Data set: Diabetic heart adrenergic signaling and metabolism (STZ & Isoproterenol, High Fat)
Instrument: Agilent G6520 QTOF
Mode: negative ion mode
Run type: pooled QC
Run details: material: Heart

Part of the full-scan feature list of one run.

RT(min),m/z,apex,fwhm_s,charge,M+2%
13.89,229.933,1.3e3,6,-,-
13.89,436.878,1.1e3,4,-,-
13.89,282.239,9.9e2,122,-,-
13.89,517.964,9.3e2,6,-,-
13.89,191.976,8.9e2,9,-,-
13.89,116.003,8.3e2,4,-,-
13.90,227.935,3.6e3,9,-,-
13.90,346.973,3.0e3,8,-,-
13.90,511.955,2.2e3,4,-,-
13.90,251.977,1.7e3,9,-,-
13.90,205.954,1.5e3,7,-,-
13.90,495.980,1.5e3,8,-,-
13.90,364.946,1.4e3,8,-,-
13.90,458.025,1.1e3,6,-,-
13.90,211.961,8.2e2,9,-,-
13.92,474.000,2.0e3,6,-,-
13.92,134.887,1.9e3,23,-,-
13.92,488.014,1.2e3,7,-,-
13.94,394.935,1.9e3,8,-,-
13.94,509.996,1.9e3,7,-,-
13.94,547.952,1.7e3,6,-,-
13.94,309.017,1.1e3,7,-,-
13.94,450.896,1.0e3,7,-,-
13.94,303.218,8.4e2,14,-,-
13.95,525.971,2.4e3,8,-,-
13.95,256.223,1.3e3,108,-,-
13.95,531.976,1.1e3,6,-,-
13.97,360.986,3.0e3,7,-,-
13.97,539.984,3.0e3,7,-,-
13.97,599.918,1.2e3,5,-,-
13.97,583.949,1.1e3,10,-,-
13.97,541.981,9.1e2,5,-,-
13.99,561.968,2.1e3,8,1,-
13.99,323.033,1.8e3,9,-,-
13.99,524.009,1.7e3,9,-,-
13.99,545.990,1.2e3,6,-,-
13.99,130.030,8.5e2,9,-,-
14.02,337.047,4.0e3,8,1,-
14.04,354.023,2.6e3,11,-,-
14.04,553.994,2.6e3,8,1,25
14.04,613.935,2.5e3,9,1,-
14.04,281.965,2.1e3,15,-,-
14.04,597.962,1.6e3,10,-,-
14.04,437.058,1.4e3,38,1,-
14.04,538.022,1.2e3,8,-,-
14.04,466.901,1.1e3,9,-,-
14.04,147.148,9.4e2,10,-,-
14.04,798.936,8.2e2,7,-,-
14.04,938.969,8.1e2,79,-,-
14.05,203.994,4.4e3,12,-,-
14.05,575.979,3.9e3,8,1,-
14.05,219.966,3.6e3,13,1,43
14.05,591.952,2.9e3,7,1,33
14.05,560.005,2.2e3,8,1,-
14.05,205.990,1.9e3,12,-,-
14.05,629.910,1.2e3,9,-,-
14.05,480.881,1.1e3,12,-,-
14.07,464.907,2.0e3,10,-,-
14.07,243.944,1.9e3,10,-,-
14.07,265.991,1.7e3,18,-,-
14.07,1070.522,8.3e2,9,-,-
14.07,446.938,8.2e2,10,-,-
14.09,259.919,2.6e3,14,-,-
14.09,448.935,1.2e3,7,-,-
14.09,225.976,1.1e3,7,-,-
14.09,289.952,9.8e2,13,-,-
14.09,482.877,8.2e2,11,-,-
14.10,241.950,4.3e3,15,-,-
14.10,223.982,3.8e3,13,-,-
14.10,321.900,2.7e3,16,-,-
14.12,305.926,3.1e3,13,1,25
14.12,297.914,1.0e3,12,-,-
14.12,379.858,9.8e2,9,-,-
14.12,208.008,9.8e2,10,-,-
14.12,313.886,8.5e2,14,-,-
14.14,315.879,9.7e2,10,-,-
14.14,395.828,8.8e2,10,-,-
14.14,361.888,8.6e2,15,-,-
14.19,145.087,8.4e2,8,-,-
14.20,294.808,1.7e3,41,-,-
14.20,310.781,1.2e3,19,-,-
14.22,419.046,3.3e3,34,-,-
14.24,441.114,2.3e3,108,1,-
14.24,278.834,1.2e3,25,-,-
14.24,292.816,1.1e3,9,-,-
14.25,238.850,1.6e3,47,-,-
14.25,358.784,1.1e3,38,-,-
14.25,418.050,9.2e2,34,-,-
14.25,180.942,8.4e2,72,-,-
14.27,160.051,1.4e3,11,-,-
14.27,110.892,1.4e3,61,-,-
14.27,114.976,9.7e2,5,-,-
14.29,276.840,1.8e3,53,-,-
14.29,134.887,1.1e3,25,-,-
14.30,204.902,2.7e3,81,-,-
14.30,156.905,1.3e3,28,-,-
14.30,222.874,1.2e3,51,-,-
14.32,342.810,9.0e2,40,-,-
14.34,108.895,1.9e3,39,-,-
14.34,116.955,1.7e3,32,-,-
